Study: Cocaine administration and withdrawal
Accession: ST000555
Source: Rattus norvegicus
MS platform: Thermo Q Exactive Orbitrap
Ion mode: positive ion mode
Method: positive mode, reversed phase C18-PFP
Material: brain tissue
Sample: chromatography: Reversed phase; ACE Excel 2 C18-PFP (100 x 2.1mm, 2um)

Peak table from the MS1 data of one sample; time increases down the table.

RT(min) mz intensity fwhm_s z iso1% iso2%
0.54 308.3 4.7e4 5 - - -
0.54 192.0 3.2e4 7 - - -
0.54 515.2 3.1e4 9 - - -
0.54 437.5 3.1e4 4 - - -
0.54 231.0 3.1e4 4 - - -
0.54 681.4 2.9e4 4 - - -
0.54 466.0 2.9e4 4 - - -
0.54 488.5 2.8e4 4 - - -
0.55 194.8 1.1e5 4 - - -
0.55 254.8 4.8e4 3 - - -
0.55 401.7 4.6e4 3 - - -
0.55 444.9 4.4e4 4 - - -
0.55 558.3 4.3e4 3 - - -
0.55 249.9 4.2e4 3 - - -
0.55 262.9 4.1e4 3 - - -
0.55 305.7 3.3e4 3 - - -
0.55 676.6 3.2e4 5 - - -
0.55 262.1 3.2e4 4 - - -
0.55 487.5 3.2e4 3 - - -
0.55 516.0 3.0e4 4 - - -
0.55 513.0 3.0e4 1 - - -
0.55 282.8 2.9e4 4 - - -
0.55 263.9 2.8e4 3 - - -
0.55 475.6 2.6e4 3 - - -
0.55 247.9 7.1e4 3 - - -
0.55 161.1 5.7e4 5 - - -
0.55 501.0 3.6e4 3 - - -
0.55 415.4 3.4e4 4 - - -
0.55 652.9 3.4e4 4 - - -
0.55 318.3 3.3e4 4 - - -
0.55 546.5 3.3e4 2 - - -
0.55 528.6 3.2e4 2 - - -
0.55 204.2 3.2e4 6 - - -
0.55 564.1 3.2e4 2 - - -
0.55 347.9 3.0e4 4 - - -
0.55 331.3 2.9e4 3 - - -
0.55 611.2 2.8e4 4 - - -
0.55 438.3 2.8e4 3 - - -
0.55 471.5 2.7e4 3 - - -
0.55 460.0 2.7e4 3 - - -
0.55 485.7 2.6e4 3 - - -
0.55 458.1 2.6e4 3 - - -
0.55 334.6 2.5e4 3 - - -
0.56 265.2 1.1e5 3 1 19 -
0.56 251.1 1.0e5 4 1 29 -
0.56 248.8 1.0e5 3 - - -
0.56 176.9 6.7e4 4 - - -
0.56 400.6 6.2e4 3 - - -
0.56 415.9 4.4e4 3 - - -
0.56 444.5 4.0e4 3 - - -
0.56 657.9 4.0e4 2 - - -
0.56 86.3 3.8e4 4 - - -
0.56 423.4 3.7e4 3 - - -
0.56 427.9 3.6e4 4 - - -
0.56 615.7 3.4e4 2 - - -
0.56 459.5 3.3e4 4 - - -
0.56 414.1 3.3e4 4 - - -
0.56 445.8 3.2e4 3 - - -
0.56 516.9 3.2e4 2 - - -
0.56 514.8 3.1e4 4 - - -
0.56 687.1 3.1e4 2 - - -
0.56 569.9 2.9e4 3 - - -
0.56 303.1 2.8e4 3 - - -
0.56 565.3 2.6e4 3 - - -
0.56 513.8 2.6e4 3 - - -
0.56 332.0 2.5e4 3 - - -
0.57 184.1 5.9e4 4 - - -
0.57 402.7 4.9e4 3 1 34 -
0.57 260.8 4.6e4 3 - - -
0.57 439.6 3.0e4 2 - - -
0.57 348.4 3.0e4 4 - - -
0.57 443.5 2.9e4 2 - - -
0.57 610.2 2.8e4 5 - - -
0.57 483.0 2.7e4 4 - - -
0.57 545.2 3.8e4 2 - - -
0.57 550.6 3.5e4 4 - - -
0.57 430.6 2.9e4 3 - - -
0.57 286.9 2.6e4 4 - - -
0.57 447.4 2.6e4 2 - - -
0.58 301.0 5.0e4 2 - - -
0.58 528.2 3.4e4 2 - - -
0.58 601.9 3.2e4 3 - - -
0.58 173.1 2.6e4 4 - - -
0.58 404.6 2.6e4 3 - - -
0.58 691.6 2.5e4 3 - - -
0.59 215.2 6.7e4 2 - - -
0.59 306.6 4.1e4 5 - - -
0.59 112.2 2.9e4 5 - - -
0.59 557.0 4.7e4 3 - - -
0.59 224.2 4.1e4 2 - - -
0.59 473.1 3.5e4 6 - - -
0.59 540.4 3.4e4 3 - - -
0.59 298.3 2.8e4 4 - - -
0.59 627.6 2.6e4 4 - - -
0.60 593.9 3.0e4 5 - - -
0.60 836.5 2.5e4 2 - - -
0.61 637.3 3.4e4 7 - - -
0.61 469.3 2.7e4 3 - - -
0.61 374.9 5.4e4 2 - - -
0.61 739.3 4.4e4 2 - - -
0.61 730.1 4.0e4 3 - - -
0.61 80.3 3.7e4 5 - - -
0.61 945.6 3.1e4 4 - - -
0.61 718.8 2.8e4 2 - - -
0.61 724.8 2.8e4 4 - - -
0.61 837.4 2.5e4 4 - - -
0.62 410.8 1.2e5 3 - - -
0.62 171.0 1.1e5 4 - - -
0.62 562.6 1.1e5 3 - - -
0.62 578.8 1.0e5 3 - - -
0.62 526.7 8.6e4 3 - - -
0.62 698.6 7.7e4 2 - - -
0.62 630.7 7.0e4 3 - - -
0.62 714.5 6.5e4 3 - - -
0.62 159.1 6.0e4 3 - - -
0.62 519.8 5.5e4 4 - - -
0.62 816.6 5.0e4 3 - - -
0.62 610.7 4.9e4 4 - - -
0.62 200.1 4.7e4 3 - - -
0.62 435.7 4.3e4 3 - - -
0.62 360.9 4.3e4 2 - - -
0.62 748.7 4.3e4 6 - - -
0.62 750.6 3.8e4 4 - - -
0.62 578.0 3.7e4 5 - - -
0.62 936.4 3.6e4 5 1 69 -
0.62 679.3 3.5e4 4 - - -
0.62 984.8 3.3e4 2 - - -
0.62 428.8 3.0e4 5 - - -
0.62 446.9 3.0e4 3 - - -
0.62 600.2 3.0e4 2 - - -
0.63 426.8 1.3e5 2 - - -
0.63 243.0 1.2e5 3 - - -
0.63 478.7 1.2e5 2 - - -
0.63 646.6 9.7e4 2 1 49 -
0.63 662.6 9.4e4 3 1 36 -
0.63 85.1 9.1e4 4 - - -
0.63 193.0 9.0e4 3 - - -
0.63 594.7 8.8e4 3 1 38 -
0.63 546.7 8.6e4 3 1 41 -
0.63 442.8 8.3e4 2 1 41 -
0.63 730.6 7.9e4 3 - - -
0.63 394.8 6.9e4 3 - - -
0.63 310.9 6.5e4 4 - - -
0.63 596.8 6.1e4 3 1 59 -
0.63 746.5 5.8e4 4 1 55 -
0.63 109.1 5.6e4 3 - - -
0.63 530.8 5.4e4 3 1 48 -
0.63 580.7 5.2e4 4 - - -
0.63 798.4 5.2e4 2 - - -
0.63 512.7 5.0e4 3 - - -
0.63 598.8 4.9e4 5 - - -
0.63 655.9 4.7e4 2 - - -
0.63 687.6 4.6e4 5 1 53 -
0.63 696.8 4.6e4 5 - - -
0.63 344.8 4.4e4 3 - - -
0.63 766.6 4.3e4 4 - - -
0.63 436.0 4.1e4 2 - - -
0.63 544.9 4.0e4 4 - - -
0.63 503.9 3.9e4 4 - - -
0.63 830.6 3.8e4 5 - - -
0.63 97.1 3.6e4 4 - - -
0.63 458.8 3.4e4 2 - - -
0.63 733.0 3.4e4 3 - - -
0.63 985.8 3.4e4 2 - - -
0.63 552.3 3.3e4 5 - - -
0.63 605.7 3.3e4 6 - - -
0.63 622.8 3.2e4 3 - - -
0.63 520.9 3.2e4 5 - - -
0.63 673.7 3.1e4 3 - - -
0.63 467.9 3.0e4 5 - - -
0.63 378.7 2.9e4 3 - - -
0.63 893.0 2.8e4 3 - - -
0.63 791.5 2.8e4 4 - - -
0.63 720.7 2.7e4 4 - - -
0.63 232.1 9.5e4 2 - - -
0.63 664.8 8.4e4 4 - - -
0.63 587.7 6.9e4 3 - - -
0.63 614.8 6.5e4 3 - - -
0.63 603.7 6.4e4 4 1 44 -
0.63 970.1 5.8e4 3 - - -
0.63 284.1 5.6e4 2 - - -
0.63 451.9 5.5e4 3 - - -
0.63 671.5 5.5e4 3 - - -
0.63 535.9 5.3e4 3 - - -
0.63 991.4 5.3e4 3 - - -
0.63 503.5 5.1e4 4 - - -
0.63 705.0 5.0e4 3 - - -
0.63 997.1 4.9e4 3 1 79 -
0.63 551.8 4.8e4 3 1 47 -
0.63 682.6 4.8e4 3 - - -
0.63 619.8 4.7e4 5 - - -
0.63 898.2 4.3e4 3 - - -
0.63 803.4 4.3e4 2 - - -
0.63 866.4 4.3e4 2 - - -
0.63 703.8 4.2e4 5 - - -
0.63 608.7 4.2e4 7 - - -
0.63 750.2 4.1e4 4 - - -
0.63 635.7 3.9e4 5 - - -
0.63 890.4 3.9e4 4 - - -
0.63 548.8 3.8e4 3 - - -
